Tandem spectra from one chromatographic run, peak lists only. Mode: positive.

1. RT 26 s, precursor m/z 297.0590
mz         Intensity
105.0320   100
106.0336   9
124.9914   9
127.0386   8
144.0993   8
164.9550   13
198.9523   10
210.0378   7
215.0296   7
224.1411   7
231.0261   7
245.0612   11
249.0390   4
251.0495   6
255.0007   9
265.1405   7
279.0492   11
282.0118   8
293.0355   9
297.0627   8

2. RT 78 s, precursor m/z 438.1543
mz         Intensity
83.0481    45
124.0606   18
159.9970   18
160.0699   18
163.0995   16
164.0617   21
170.0712   24
177.0501   26
189.0317   38
195.0578   19
199.0448   20
205.0606   25
213.0796   21
229.0445   19
233.0485   16
243.1499   19
258.0439   17
271.1070   20
274.0628   16
275.1108   100
277.1116   21
299.0698   19
331.1436   16
362.1022   77
363.1175   22
364.1034   24
393.1118   17
420.1468   19

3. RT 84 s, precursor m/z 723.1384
mz         Intensity
133.0953   5
136.0717   5
145.0285   16
147.0431   14
158.0648   5
177.0293   5
177.0549   68
177.1365   4
178.0571   33
179.0530   5
199.0327   11
200.0396   6
210.0778   5
233.0247   55
241.0600   4
298.0607   6
317.1600   5
336.1653   5
337.0492   19
338.0575   12
393.1098   5
406.1322   8
406.1560   8
407.0515   5
409.0743   100
410.0819   32
411.0787   19
412.1436   9

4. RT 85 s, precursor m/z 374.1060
mz         Intensity
86.9913    14
105.0313   9
119.0182   13
119.0469   22
123.0796   12
125.0329   11
127.0380   64
138.0372   15
143.0486   15
145.0329   17
147.0443   100
147.0724   11
148.0479   10
163.0343   22
165.0657   9
167.0692   9
177.0607   14
179.1087   13
213.0725   9
235.0922   9
269.1105   12
293.1937   9
297.0549   12
297.0936   9
322.0565   9
325.0647   13
357.1072   13
362.0216   11

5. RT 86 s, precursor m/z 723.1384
mz         Intensity
105.0387   6
138.0871   5
145.0271   20
148.0518   6
177.0545   92
178.0585   39
181.0984   5
192.9928   5
199.0389   19
227.0868   7
233.0261   49
282.0883   6
291.0282   7
299.0996   6
308.0837   7
311.1103   6
313.0684   5
335.1187   7
337.0546   41
337.1262   6
379.0510   5
392.0769   8
409.0710   100
410.0711   36
411.0778   13
423.0057   7
543.0096   10
720.9169   5

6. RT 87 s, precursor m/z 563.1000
mz         Intensity
91.9878    9
117.0854   15
127.0389   8
133.0683   12
138.0907   11
145.0295   30
149.0621   19
160.0739   16
163.0309   8
174.9914   10
177.0535   100
178.0571   13
180.0744   8
187.0664   8
212.1618   9
225.0843   10
231.0516   8
265.0898   9
308.0151   9
313.0855   9
353.0570   10
353.0989   14
370.0568   12
401.1761   9
409.0857   8
423.0054   13
481.1969   8
493.5367   9

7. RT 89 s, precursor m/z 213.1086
mz         Intensity
100.0230   9
133.0940   6
149.0877   9
166.0915   10
168.0721   11
177.1125   7
186.0661   8
195.1212   8
209.0894   8
213.1104   100

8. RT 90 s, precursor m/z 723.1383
mz         Intensity
136.0378   4
145.0253   12
147.0426   5
177.0540   81
178.0595   20
179.0560   4
190.9891   3
195.0659   4
199.0157   4
199.0362   15
200.0431   4
221.0222   3
233.0258   37
259.1102   8
263.1072   4
322.1270   3
337.0495   28
338.0598   12
373.0535   3
387.0915   4
389.1513   3
406.0685   3
406.1602   11
409.0043   5
409.0728   100
410.0793   22
425.0616   6
563.0434   3

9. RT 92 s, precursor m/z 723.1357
mz         Intensity
134.0395   5
145.0292   6
146.0276   6
150.0584   4
156.0824   5
162.0224   5
166.9824   5
171.1450   5
177.0538   59
177.1102   5
178.0590   7
199.0374   29
233.0260   22
255.0772   5
259.1160   8
303.1427   6
321.1497   4
328.1402   4
337.0528   34
369.0970   5
370.0551   5
406.0553   6
407.1596   5
409.0745   100
409.3317   5
410.0722   18
410.1150   5
411.0777   11

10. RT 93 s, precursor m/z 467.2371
mz         Intensity
127.0362   8
151.0731   4
160.0759   12
162.0539   7
163.0380   5
169.0008   5
171.0858   5
173.1267   5
174.0891   5
177.0556   8
178.0688   5
202.0843   4
219.1728   4
220.0948   7
225.0814   5
251.0842   6
274.1840   4
276.9801   5
278.0547   5
288.1028   5
300.1230   5
303.1089   6
303.1404   6
309.1459   4
328.1440   7
365.1562   6
465.1909   12
467.2390   100

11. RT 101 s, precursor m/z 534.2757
mz         Intensity
89.0496    18
99.0439    44
145.0497   12
147.0419   16
152.9837   12
177.0550   26
207.0638   18
207.0955   22
211.0787   13
245.0222   42
249.0580   16
291.0278   14
292.0345   15
295.0931   20
321.1468   12
321.1715   14
325.0613   12
337.1848   13
338.1810   18
341.0970   18
353.0859   21
355.1966   100
371.2253   31
373.0831   14
501.2728   12
531.2093   18
532.2408   16
534.2691   69

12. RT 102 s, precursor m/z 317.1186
mz         Intensity
105.0338   15
116.0720   3
121.0881   4
137.0932   3
142.0742   3
147.0259   4
149.0577   5
154.0877   4
192.0530   3
197.0714   4
212.1681   5
216.1297   5
228.1134   3
246.0655   4
259.1093   6
269.1375   5
272.1162   3
276.0836   5
276.9772   5
282.1075   4
289.0166   4
289.1123   4
295.0842   6
298.1876   3
301.1167   8
302.1923   4
304.0690   3
317.1210   100

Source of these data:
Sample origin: Citrus sinensis
Instrument: maXis 4G
Study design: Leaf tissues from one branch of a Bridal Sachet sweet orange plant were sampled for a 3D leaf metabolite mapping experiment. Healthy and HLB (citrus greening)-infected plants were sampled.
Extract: ethanol (100%)
Material: leaf
Study: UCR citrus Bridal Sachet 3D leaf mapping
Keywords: citrus, orange, HLB, greening, leaf
